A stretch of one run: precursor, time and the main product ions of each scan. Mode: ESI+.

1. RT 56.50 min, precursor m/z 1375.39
<mz>1006.032 1074.495 1082.087 1113.095 1206.629 1213.118 1238.517 1239.560 1265.742 1305.828 1308.637 1317.138 1320.687 1339.042 1350.433 1354.189 1355.720 1364.469</mz>
<I>39 24 25 28 47 60 40 26 34 100 37 32 26 55 23 24 54 23</I>

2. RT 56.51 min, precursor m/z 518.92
<mz>280.999 297.102 298.840 341.082 415.127 503.082</mz>
<I>100 3 13 3 4 54</I>

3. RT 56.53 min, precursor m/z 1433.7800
<mz>1050.938 1077.296 1231.182 1253.035 1273.691 1288.347 1336.985 1359.516 1368.392 1374.948 1381.086 1397.458 1404.737 1405.962 1409.311 1411.984 1416.363 1422.305</mz>
<I>14 14 18 16 18 17 100 19 23 81 14 25 25 17 18 32 17 14</I>

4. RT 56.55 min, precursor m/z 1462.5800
<mz>1185.647 1294.146 1347.254 1350.447 1369.697 1371.025 1391.789 1399.986 1416.529 1422.193 1428.868 1436.062 1437.607 1439.754 1442.812 1443.531 1445.566 1448.368</mz>
<I>16 13 18 14 17 21 13 100 57 24 56 21 13 26 18 34 13 25</I>

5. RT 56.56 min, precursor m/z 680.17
<mz>542.787 544.790 562.832 564.838 594.878 610.726 611.796 612.789 618.822 620.205 620.869 623.001 632.863 633.778 660.606 661.430 662.482 663.459</mz>
<I>63 39 26 24 12 100 28 73 18 30 36 40 32 20 14 40 22 67</I>

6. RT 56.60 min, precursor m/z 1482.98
<mz>1299.403 1387.809 1389.815 1397.692 1400.153 1411.349 1438.572 1443.478 1445.447 1446.259 1452.306 1455.859 1459.826 1462.656 1463.956 1466.096 1471.442 1472.653</mz>
<I>48 47 71 34 29 30 44 100 44 43 48 38 81 92 38 41 42 39</I>

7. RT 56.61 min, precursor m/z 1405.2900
<mz>813.306 962.412 1117.792 1234.299 1291.220 1302.281 1308.497 1332.898 1336.430 1347.289 1358.754 1368.562 1369.346 1370.787 1372.433 1377.858 1381.910 1385.898</mz>
<I>36 22 20 20 26 28 32 24 39 31 59 28 21 23 100 30 21 59</I>

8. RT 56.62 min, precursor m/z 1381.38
<mz>731.224 880.519 1259.364 1290.726 1304.619 1305.786 1306.706 1308.465 1312.304 1320.005 1325.445 1342.053 1345.822 1349.530 1357.069 1357.757 1363.357 1364.681</mz>
<I>37 34 79 38 56 80 54 46 54 64 34 54 49 33 46 51 47 100</I>

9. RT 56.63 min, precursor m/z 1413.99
<mz>812.326 1264.762 1266.417 1278.010 1281.684 1294.104 1295.863 1310.805 1329.580 1342.275 1366.034 1366.937 1374.544 1378.159 1392.049 1393.907 1395.376 1403.394</mz>
<I>24 47 28 27 30 39 25 29 25 28 27 100 27 28 80 90 24 29</I>

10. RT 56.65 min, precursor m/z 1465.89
<mz>954.565 1020.800 1069.836 1327.365 1341.482 1377.895 1396.003 1418.438 1420.529 1424.218 1430.208 1433.053 1434.942 1438.538 1441.129 1443.167 1444.093 1445.040</mz>
<I>16 16 20 17 31 52 20 14 15 22 14 100 22 15 83 24 48 14</I>

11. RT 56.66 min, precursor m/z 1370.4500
<mz>985.949 1159.467 1167.519 1235.539 1272.346 1276.395 1279.210 1293.209 1300.376 1301.456 1321.476 1329.948 1333.417 1336.355 1336.970 1338.750 1340.230 1348.301</mz>
<I>20 21 27 26 28 24 30 32 27 24 42 100 30 20 20 68 87 23</I>

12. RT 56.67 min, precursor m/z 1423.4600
<mz>978.070 1077.909 1089.967 1091.061 1179.023 1190.037 1191.180 1271.660 1289.940 1291.031 1314.473 1365.265 1375.790 1378.743 1397.853 1400.952 1403.699 1404.602</mz>
<I>26 38 36 25 15 51 30 15 100 37 14 23 15 33 31 15 16 19</I>

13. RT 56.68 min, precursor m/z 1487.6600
<mz>1014.631 1060.482 1073.059 1183.758 1310.097 1343.967 1410.354 1439.759 1440.997 1446.057 1450.159 1453.740 1456.336 1459.969 1462.200 1463.632 1467.598 1468.692</mz>
<I>14 17 11 13 11 11 11 19 16 21 16 11 21 11 100 73 28 12</I>

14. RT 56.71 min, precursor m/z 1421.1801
<mz>865.910 878.180 966.057 977.936 1078.066 1089.863 1178.182 1189.989 1190.968 1289.960 1290.988 1372.310 1378.390 1392.938 1396.910 1398.143 1399.188 1402.805</mz>
<I>15 14 15 39 27 48 16 84 14 100 31 50 25 23 12 50 18 15</I>

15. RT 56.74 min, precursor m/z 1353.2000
<mz>958.943 1239.465 1247.035 1257.966 1268.138 1286.887 1299.599 1303.303 1304.603 1305.874 1310.774 1314.661 1315.647 1317.989 1321.081 1324.365 1325.855 1330.887</mz>
<I>27 38 29 35 26 42 36 58 46 72 31 49 100 33 69 43 43 74</I>

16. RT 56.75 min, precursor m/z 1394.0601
<mz>1210.502 1240.754 1256.672 1262.863 1322.477 1324.435 1333.597 1342.565 1343.348 1346.150 1357.185 1359.258 1363.868 1366.495 1367.189 1370.626 1372.114 1381.011</mz>
<I>21 21 22 23 68 37 31 36 31 33 38 47 25 31 36 100 22 27</I>

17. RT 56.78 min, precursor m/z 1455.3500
<mz>1224.555 1367.482 1385.476 1390.773 1397.189 1402.130 1402.851 1405.534 1410.225 1412.685 1413.637 1421.392 1423.425 1425.984 1426.977 1428.936 1431.182 1443.484</mz>
<I>26 26 27 45 52 40 47 41 28 86 32 29 48 77 49 100 32 25</I>

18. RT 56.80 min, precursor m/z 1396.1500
<mz>1093.809 1107.145 1181.664 1191.499 1258.936 1312.396 1317.556 1320.982 1328.396 1339.094 1348.120 1351.220 1364.244 1371.247 1372.686 1373.494 1377.258 1385.227</mz>
<I>31 31 40 37 42 34 30 81 46 41 38 44 67 100 68 40 56 41</I>

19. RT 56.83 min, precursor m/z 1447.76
<mz>1214.704 1293.833 1311.862 1343.934 1344.850 1366.557 1376.111 1390.288 1401.053 1406.679 1408.802 1410.221 1414.775 1418.398 1420.052 1423.461 1427.437 1430.626</mz>
<I>32 25 28 26 52 38 27 28 24 39 31 59 100 27 44 38 35 41</I>

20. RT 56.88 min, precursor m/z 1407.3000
<mz>1202.368 1234.590 1276.661 1288.335 1313.823 1318.051 1328.619 1341.697 1353.058 1359.410 1360.229 1367.894 1368.935 1370.429 1371.395 1372.859 1375.152 1378.648</mz>
<I>23 28 24 27 23 70 31 24 24 26 23 39 26 75 32 24 100 26</I>

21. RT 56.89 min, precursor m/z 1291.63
<mz>1084.550 1087.031 1149.731 1154.350 1158.830 1188.082 1215.398 1224.549 1227.235 1231.789 1245.166 1255.444 1257.569 1258.520 1267.366 1270.223 1272.246 1273.582</mz>
<I>43 66 46 43 47 40 75 68 57 100 48 52 44 62 44 47 42 46</I>

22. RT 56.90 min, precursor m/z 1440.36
<mz>945.793 1129.426 1311.275 1325.645 1337.519 1350.690 1364.776 1382.672 1388.962 1390.884 1391.888 1402.650 1404.134 1405.691 1407.753 1417.656 1419.980 1423.400</mz>
<I>40 44 61 73 78 99 42 42 46 40 76 43 71 60 51 100 64 60</I>

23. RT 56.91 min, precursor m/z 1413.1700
<mz>1007.414 1188.809 1244.325 1307.357 1316.844 1344.651 1346.944 1348.816 1351.296 1358.636 1363.329 1364.131 1372.959 1375.061 1376.971 1386.767 1388.059 1395.871</mz>
<I>34 32 37 33 31 59 25 27 28 25 25 26 42 32 40 25 100 23</I>

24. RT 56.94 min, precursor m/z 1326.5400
<mz>1058.415 1143.496 1184.136 1188.345 1244.450 1256.776 1258.329 1280.336 1281.106 1283.914 1284.877 1290.698 1292.631 1294.354 1302.474 1307.609 1308.862 1309.826</mz>
<I>18 16 36 13 22 13 21 27 52 15 23 28 21 100 41 14 35 13</I>

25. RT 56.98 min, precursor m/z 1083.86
<mz>947.057 948.730 966.669 1014.733 1016.194 1018.933 1027.658 1036.462 1037.310 1047.198 1048.526 1054.103 1056.185 1059.242 1061.012 1063.611 1064.986 1065.745</mz>
<I>31 28 53 100 65 36 26 71 51 26 36 30 34 58 27 32 46 77</I>

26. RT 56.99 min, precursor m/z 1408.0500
<mz>1074.144 1152.290 1187.244 1261.765 1272.286 1318.332 1331.459 1339.240 1346.916 1353.504 1368.586 1371.876 1375.185 1375.889 1383.953 1385.619 1387.578 1389.879</mz>
<I>26 53 31 69 30 41 41 30 100 41 37 39 31 28 80 43 35 43</I>

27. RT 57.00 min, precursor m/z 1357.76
<mz>1040.700 1134.194 1230.478 1280.658 1288.550 1303.184 1311.063 1314.589 1321.557 1322.757 1324.598 1326.274 1327.540 1328.636 1338.349 1339.593 1342.065 1348.757</mz>
<I>52 47 55 41 40 100 71 59 41 54 100 42 69 41 37 37 47 45</I>

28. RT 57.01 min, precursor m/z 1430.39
<mz>873.360 891.572 1112.246 1256.287 1276.157 1295.185 1325.928 1372.111 1373.022 1379.689 1381.082 1393.074 1393.829 1396.696 1400.812 1401.868 1408.899 1410.250</mz>
<I>32 32 38 33 54 40 29 67 35 57 44 35 63 46 39 45 100 50</I>

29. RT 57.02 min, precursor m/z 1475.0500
<mz>997.681 1011.346 1190.453 1339.655 1358.170 1397.246 1404.965 1408.481 1413.602 1421.921 1428.576 1439.590 1442.998 1443.857 1446.550 1447.738 1450.037 1452.826</mz>
<I>27 30 23 26 27 41 26 38 50 24 46 22 100 32 22 20 30 28</I>

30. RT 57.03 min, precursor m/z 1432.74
<mz>1041.567 1314.681 1331.424 1339.739 1361.053 1362.466 1377.282 1381.449 1384.948 1391.649 1406.152 1407.237 1408.350 1409.340 1412.820 1414.865 1416.566 1417.615</mz>
<I>16 21 25 20 38 21 43 24 100 31 39 18 22 18 16 18 26 43</I>

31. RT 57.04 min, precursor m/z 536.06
<mz>281.040 282.111 298.784 398.886 400.937 409.010 418.861 420.779 466.862 467.961 468.943 474.847 476.871 478.652 503.032 504.052 518.927 519.973</mz>
<I>78 3 11 7 5 3 3 3 13 4 9 2 5 5 51 5 100 8</I>

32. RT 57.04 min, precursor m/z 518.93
<mz>221.058 281.019 298.827 415.147 503.013</mz>
<I>3 100 10 4 57</I>

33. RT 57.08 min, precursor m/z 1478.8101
<mz>659.906 816.290 1190.646 1258.163 1277.649 1323.698 1359.681 1367.516 1375.559 1431.308 1437.377 1440.177 1442.111 1444.060 1453.006 1459.647 1460.838 1466.293</mz>
<I>40 33 29 48 35 29 34 61 51 45 33 50 61 35 100 66 44 46</I>

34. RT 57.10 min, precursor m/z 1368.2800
<mz>947.401 1158.244 1235.765 1238.364 1246.851 1249.967 1265.358 1300.231 1306.242 1320.009 1321.138 1322.088 1322.943 1328.094 1332.607 1337.132 1344.835 1348.269</mz>
<I>51 46 51 41 41 47 51 40 47 86 48 61 41 54 60 100 65 40</I>

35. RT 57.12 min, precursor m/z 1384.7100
<mz>675.760 1019.567 1258.679 1269.805 1274.855 1276.395 1296.862 1307.932 1331.074 1341.577 1344.425 1348.843 1349.508 1352.260 1353.345 1364.142 1365.354 1373.981</mz>
<I>23 23 41 34 100 30 33 62 25 68 37 33 22 56 47 27 31 25</I>

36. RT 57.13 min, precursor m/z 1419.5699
<mz>977.879 1077.823 1090.086 1177.964 1190.033 1284.187 1289.982 1301.036 1329.452 1332.989 1358.992 1377.707 1382.372 1384.695 1385.646 1387.579 1404.067 1406.459</mz>
<I>39 21 66 27 78 20 81 17 17 19 32 38 100 18 16 19 16 16</I>

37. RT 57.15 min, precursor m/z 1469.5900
<mz>1389.002 1401.914 1402.661 1405.189 1407.562 1408.495 1411.513 1412.181 1414.496 1420.766 1428.905 1430.667 1434.419 1438.059 1442.769 1447.484 1451.519 1452.447</mz>
<I>100 10 15 11 16 19 14 46 96 15 10 20 25 13 56 31 11 15</I>

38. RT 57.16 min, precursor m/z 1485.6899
<mz>1241.191 1312.938 1365.690 1394.311 1406.690 1411.211 1417.426 1429.436 1436.587 1445.251 1446.897 1448.401 1458.140 1459.016 1460.913 1463.546 1465.699 1466.609</mz>
<I>22 33 29 49 26 33 68 26 21 47 29 23 100 23 31 48 22 35</I>

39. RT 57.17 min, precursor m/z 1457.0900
<mz>714.586 1084.246 1158.833 1250.158 1318.890 1341.809 1368.844 1370.031 1398.300 1399.084 1408.409 1419.787 1420.939 1428.549 1430.386 1434.060 1438.581 1440.802</mz>
<I>29 46 45 30 28 63 38 40 73 63 59 72 38 75 77 69 80 100</I>

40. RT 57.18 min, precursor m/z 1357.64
<mz>1066.775 1078.923 1116.588 1219.431 1260.682 1261.452 1271.747 1274.271 1280.455 1282.781 1287.832 1302.592 1311.722 1323.227 1326.427 1327.984 1329.043 1334.755</mz>
<I>28 24 34 53 38 36 56 36 26 32 40 86 34 35 49 24 28 100</I>

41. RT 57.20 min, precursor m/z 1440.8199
<mz>812.819 1218.898 1263.815 1296.007 1321.921 1334.297 1342.032 1368.208 1373.140 1387.997 1389.087 1404.847 1408.874 1409.528 1410.719 1415.842 1420.551 1422.690</mz>
<I>31 39 35 30 54 33 32 33 40 34 46 100 47 64 54 57 62 72</I>

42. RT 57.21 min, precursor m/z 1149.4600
<mz>944.716 1012.622 1013.596 1014.394 1022.683 1030.578 1080.161 1088.269 1089.235 1101.972 1103.434 1110.959 1117.761 1128.653 1129.944 1132.356 1133.651 1137.787</mz>
<I>50 100 59 48 57 48 80 60 54 73 82 52 72 57 62 60 57 64</I>

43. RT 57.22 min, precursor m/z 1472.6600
<mz>803.743 1164.626 1326.384 1346.065 1352.211 1356.551 1402.114 1405.598 1413.055 1416.542 1434.114 1437.476 1446.125 1447.505 1450.723 1452.425 1453.632 1457.180</mz>
<I>19 22 43 28 24 38 19 59 22 100 19 29 49 33 67 22 20 33</I>

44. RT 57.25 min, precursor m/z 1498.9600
<mz>1164.373 1254.807 1270.511 1276.087 1365.831 1370.779 1424.201 1435.810 1450.747 1454.957 1459.844 1461.485 1466.584 1467.439 1469.070 1480.374 1481.409 1484.133</mz>
<I>25 29 40 91 43 32 100 58 52 41 41 35 46 27 54 37 38 33</I>

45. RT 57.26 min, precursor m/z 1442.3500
<mz>714.379 1048.078 1104.167 1186.833 1294.500 1315.409 1323.104 1346.814 1378.666 1379.345 1386.909 1388.157 1402.383 1405.837 1412.503 1420.099 1424.810 1425.604</mz>
<I>13 13 13 16 12 17 14 24 13 100 30 13 13 15 87 47 56 13</I>

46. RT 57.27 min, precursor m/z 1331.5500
<mz>1206.899 1230.538 1234.896 1249.449 1250.389 1252.630 1257.438 1266.433 1272.650 1288.357 1296.140 1296.891 1300.060 1309.602 1314.097 1315.336 1316.935 1329.842</mz>
<I>55 76 61 50 79 58 46 83 79 55 95 89 100 61 51 100 52 58</I>

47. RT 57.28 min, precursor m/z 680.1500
<mz>542.814 544.866 552.714 562.820 564.764 594.814 610.748 611.716 612.801 618.653 620.696 622.874 632.845 633.896 634.826 661.163 662.763 663.425</mz>
<I>60 41 12 22 26 16 67 18 94 17 43 40 42 12 18 29 29 100</I>

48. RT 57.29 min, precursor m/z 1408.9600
<mz>781.287 1136.299 1168.520 1169.708 1280.213 1294.479 1315.422 1316.706 1326.261 1336.787 1339.220 1375.151 1376.065 1380.052 1385.074 1386.838 1389.529 1390.618</mz>
<I>39 24 28 30 39 27 26 64 27 72 29 93 25 42 32 100 49 32</I>

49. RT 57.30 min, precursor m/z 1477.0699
<mz>1194.115 1275.095 1321.274 1331.200 1347.771 1394.535 1397.415 1414.399 1416.474 1417.655 1425.186 1443.605 1449.357 1451.167 1454.188 1457.161 1459.135 1460.376</mz>
<I>30 36 31 31 50 72 39 55 59 32 100 58 62 27 41 31 50 31</I>

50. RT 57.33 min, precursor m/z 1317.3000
<mz>998.350 1180.589 1206.975 1222.229 1242.490 1249.397 1255.735 1258.950 1259.701 1266.815 1281.266 1283.944 1287.137 1287.894 1289.423 1291.917 1292.917 1296.539</mz>
<I>22 22 23 39 27 36 22 34 25 31 100 23 47 44 29 41 27 46</I>

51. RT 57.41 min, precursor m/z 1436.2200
<mz>908.129 1149.485 1205.300 1220.897 1298.586 1308.510 1326.723 1339.622 1351.305 1364.903 1369.195 1370.910 1400.211 1405.401 1407.526 1408.886 1410.782 1434.544</mz>
<I>7 8 8 7 10 13 10 7 8 100 15 18 65 9 14 23 36 7</I>

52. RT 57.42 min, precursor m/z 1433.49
<mz>1084.107 1161.910 1229.555 1248.278 1292.544 1308.946 1315.871 1326.821 1329.863 1343.802 1356.091 1358.080 1362.288 1363.876 1385.524 1406.641 1410.439 1413.457</mz>
<I>31 26 64 31 34 33 29 29 40 38 85 31 40 35 32 57 49 100</I>

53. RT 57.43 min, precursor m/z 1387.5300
<mz>1051.960 1075.609 1143.531 1216.910 1250.933 1267.968 1287.123 1305.961 1308.662 1327.304 1329.415 1331.183 1337.513 1339.478 1355.287 1356.217 1368.019 1374.061</mz>
<I>34 61 34 39 33 88 40 42 33 46 44 90 100 81 35 57 43 41</I>

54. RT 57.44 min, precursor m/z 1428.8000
<mz>968.479 1236.547 1265.564 1274.376 1360.573 1366.960 1370.917 1374.326 1376.026 1390.659 1393.047 1394.888 1398.545 1399.212 1403.922 1406.221 1416.358 1417.829</mz>
<I>22 43 25 21 30 29 18 51 20 98 29 42 100 19 63 49 23 23</I>

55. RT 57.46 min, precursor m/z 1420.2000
<mz>878.094 977.965 1078.043 1079.144 1090.108 1178.151 1190.053 1289.909 1361.548 1366.359 1367.283 1370.112 1375.534 1385.335 1386.328 1388.100 1393.530 1395.541</mz>
<I>6 14 19 8 34 11 39 74 6 7 14 6 7 6 7 7 100 7</I>

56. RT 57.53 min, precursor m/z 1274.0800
<mz>968.500 1026.920 1032.273 1071.733 1136.562 1204.980 1206.471 1222.808 1228.724 1230.222 1234.381 1239.957 1245.945 1248.662 1250.623 1254.571 1256.624 1257.788</mz>
<I>50 64 55 82 50 68 64 77 57 57 59 96 87 98 100 53 71 58</I>

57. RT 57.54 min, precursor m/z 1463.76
<mz>1104.098 1171.996 1262.012 1293.269 1299.064 1333.087 1355.868 1381.922 1395.384 1417.092 1426.561 1427.234 1431.767 1439.082 1439.687 1440.548 1443.611 1446.253</mz>
<I>13 10 12 13 12 12 81 10 11 10 13 100 10 60 24 22 10 39</I>

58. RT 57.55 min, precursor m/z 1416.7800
<mz>741.216 1237.413 1238.186 1246.105 1280.651 1290.653 1303.746 1345.177 1346.504 1348.189 1355.818 1375.473 1383.971 1386.976 1389.536 1391.578 1393.683 1396.546</mz>
<I>37 64 42 38 39 38 41 37 97 46 36 56 100 74 68 99 73 65</I>

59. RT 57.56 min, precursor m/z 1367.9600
<mz>1092.607 1168.601 1199.891 1230.703 1238.294 1283.208 1286.808 1299.281 1317.069 1323.144 1327.775 1335.013 1342.108 1343.439 1345.077 1346.306 1349.430 1350.225</mz>
<I>19 28 23 21 34 19 22 50 27 26 21 46 32 100 16 29 22 20</I>

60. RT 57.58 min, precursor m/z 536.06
<mz>281.074 282.083 298.770 398.850 400.863 408.849 415.106 418.900 466.832 467.835 468.943 476.800 478.860 488.870 503.010 504.190 518.945 520.045</mz>
<I>75 2 9 6 4 3 2 3 13 3 10 5 4 3 54 3 100 5</I>

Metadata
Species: Prochlorococcus marinus
Mass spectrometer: LTQ XL
Preparation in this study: Total lipid extract of culture; LTQ XL mass spectrometry, positive ion mode.
Material: culture cells
Method: LTQ XL, positive mode
Strain: MIT 9215
Extract: total lipid extract
Study: Prochlorococcus marinus str. MIT 9215 TLE positive mode
Keywords: Cyanobacteria, intact polar lipids, Prochlorococcus
MassIVE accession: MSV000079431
